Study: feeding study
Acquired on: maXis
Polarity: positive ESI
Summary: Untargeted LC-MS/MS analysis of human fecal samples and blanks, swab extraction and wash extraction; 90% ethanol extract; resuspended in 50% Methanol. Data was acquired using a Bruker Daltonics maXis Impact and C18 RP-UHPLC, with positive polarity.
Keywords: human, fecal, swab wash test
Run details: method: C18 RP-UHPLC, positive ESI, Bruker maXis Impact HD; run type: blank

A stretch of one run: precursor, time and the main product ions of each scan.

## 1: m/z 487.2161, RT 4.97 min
#1 m=97.065 i=25
#2 m=99.044 i=17
#3 m=123.043 i=54
#4 m=123.081 i=28
#5 m=137.057 i=44
#6 m=139.074 i=17
#7 m=151.075 i=15
#8 m=177.085 i=13
#9 m=179.105 i=21
#10 m=193.086 i=18
#11 m=197.079 i=47
#12 m=207.099 i=14
#13 m=209.079 i=100
#14 m=210.082 i=18
#15 m=211.094 i=12
#16 m=223.094 i=18
#17 m=283.113 i=12
#18 m=357.151 i=15

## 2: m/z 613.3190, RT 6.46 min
#1 m=123.042 i=100
#2 m=137.059 i=41
#3 m=179.106 i=23
#4 m=181.083 i=41
#5 m=195.100 i=26
#6 m=197.080 i=25
#7 m=209.079 i=35
#8 m=223.095 i=25
#9 m=237.111 i=42
#10 m=251.123 i=35
#11 m=253.103 i=22
#12 m=295.154 i=22
#13 m=309.136 i=22
#14 m=309.164 i=26
#15 m=311.149 i=22
#16 m=610.343 i=40
#17 m=611.344 i=24
#18 m=613.323 i=26

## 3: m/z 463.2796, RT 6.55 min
#1 m=97.064 i=11
#2 m=99.044 i=11
#3 m=109.102 i=8
#4 m=111.080 i=7
#5 m=119.089 i=7
#6 m=123.042 i=6
#7 m=123.082 i=12
#8 m=139.007 i=6
#9 m=139.075 i=8
#10 m=157.017 i=6
#11 m=169.084 i=7
#12 m=235.136 i=11
#13 m=243.137 i=100
#14 m=244.138 i=9
#15 m=251.123 i=7
#16 m=261.145 i=9
#17 m=277.142 i=11
#18 m=461.285 i=12

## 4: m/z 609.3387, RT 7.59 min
#1 m=123.041 i=14
#2 m=123.080 i=8
#3 m=125.096 i=6
#4 m=137.057 i=9
#5 m=179.105 i=7
#6 m=181.082 i=7
#7 m=193.084 i=6
#8 m=197.078 i=6
#9 m=209.080 i=9
#10 m=251.124 i=9
#11 m=255.122 i=10
#12 m=271.119 i=6
#13 m=295.115 i=7
#14 m=295.150 i=7
#15 m=311.142 i=6
#16 m=323.146 i=8
#17 m=607.317 i=10
#18 m=609.341 i=100

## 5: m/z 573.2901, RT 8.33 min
#1 m=97.065 i=39
#2 m=123.042 i=100
#3 m=123.080 i=35
#4 m=137.058 i=31
#5 m=179.067 i=30
#6 m=181.083 i=74
#7 m=195.100 i=41
#8 m=197.080 i=49
#9 m=209.080 i=41
#10 m=211.094 i=25
#11 m=237.112 i=62
#12 m=255.122 i=34
#13 m=267.120 i=31
#14 m=295.153 i=30
#15 m=311.145 i=36
#16 m=325.163 i=27
#17 m=327.142 i=32
#18 m=329.155 i=69

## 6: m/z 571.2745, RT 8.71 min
#1 m=123.041 i=100
#2 m=123.080 i=45
#3 m=137.057 i=54
#4 m=139.074 i=35
#5 m=181.083 i=66
#6 m=195.100 i=46
#7 m=197.078 i=46
#8 m=237.110 i=46
#9 m=251.125 i=39
#10 m=253.105 i=36
#11 m=255.120 i=39
#12 m=267.120 i=45
#13 m=295.153 i=34
#14 m=311.145 i=41
#15 m=313.162 i=38
#16 m=323.146 i=37
#17 m=329.157 i=58
#18 m=569.315 i=54

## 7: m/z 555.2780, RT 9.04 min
#1 m=123.043 i=100
#2 m=123.081 i=40
#3 m=137.057 i=38
#4 m=181.084 i=54
#5 m=193.085 i=44
#6 m=195.100 i=41
#7 m=197.078 i=48
#8 m=209.079 i=50
#9 m=237.108 i=41
#10 m=251.124 i=44
#11 m=253.141 i=36
#12 m=267.120 i=36
#13 m=295.115 i=46
#14 m=295.152 i=74
#15 m=297.131 i=36
#16 m=309.166 i=35
#17 m=311.144 i=38
#18 m=553.293 i=59

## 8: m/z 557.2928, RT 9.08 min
#1 m=123.042 i=100
#2 m=123.081 i=38
#3 m=137.057 i=56
#4 m=137.096 i=33
#5 m=179.069 i=27
#6 m=181.084 i=56
#7 m=183.064 i=27
#8 m=193.083 i=27
#9 m=195.101 i=46
#10 m=197.080 i=40
#11 m=209.079 i=38
#12 m=223.095 i=33
#13 m=237.111 i=59
#14 m=251.124 i=32
#15 m=295.152 i=59
#16 m=311.145 i=49
#17 m=329.154 i=27
#18 m=557.285 i=35

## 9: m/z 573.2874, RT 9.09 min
#1 m=123.042 i=100
#2 m=123.080 i=39
#3 m=137.056 i=36
#4 m=139.075 i=39
#5 m=179.067 i=34
#6 m=181.084 i=73
#7 m=195.101 i=39
#8 m=197.080 i=72
#9 m=209.079 i=31
#10 m=223.094 i=40
#11 m=237.111 i=52
#12 m=253.106 i=41
#13 m=255.120 i=44
#14 m=267.120 i=36
#15 m=313.163 i=37
#16 m=329.156 i=80
#17 m=571.470 i=44
#18 m=573.292 i=30

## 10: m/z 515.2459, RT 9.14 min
#1 m=97.065 i=23
#2 m=123.042 i=100
#3 m=123.081 i=47
#4 m=137.057 i=55
#5 m=137.095 i=28
#6 m=139.076 i=24
#7 m=177.090 i=23
#8 m=179.068 i=29
#9 m=179.104 i=30
#10 m=181.082 i=33
#11 m=195.100 i=32
#12 m=197.079 i=50
#13 m=209.079 i=52
#14 m=237.110 i=32
#15 m=251.126 i=43
#16 m=255.120 i=28
#17 m=267.121 i=45
#18 m=325.163 i=23

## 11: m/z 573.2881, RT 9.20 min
#1 m=123.041 i=88
#2 m=123.080 i=60
#3 m=137.057 i=35
#4 m=165.051 i=37
#5 m=181.083 i=85
#6 m=195.100 i=53
#7 m=197.078 i=66
#8 m=209.079 i=53
#9 m=223.093 i=38
#10 m=237.109 i=76
#11 m=253.106 i=31
#12 m=255.122 i=60
#13 m=271.113 i=32
#14 m=295.153 i=42
#15 m=311.146 i=44
#16 m=327.145 i=39
#17 m=329.158 i=90
#18 m=571.470 i=100

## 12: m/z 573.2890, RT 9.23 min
#1 m=97.065 i=35
#2 m=121.101 i=29
#3 m=123.041 i=100
#4 m=123.081 i=51
#5 m=137.058 i=54
#6 m=137.095 i=28
#7 m=179.105 i=46
#8 m=181.084 i=71
#9 m=193.083 i=29
#10 m=195.100 i=46
#11 m=197.078 i=57
#12 m=209.079 i=37
#13 m=237.111 i=42
#14 m=255.120 i=57
#15 m=311.145 i=31
#16 m=329.158 i=60
#17 m=571.470 i=98
#18 m=573.293 i=35
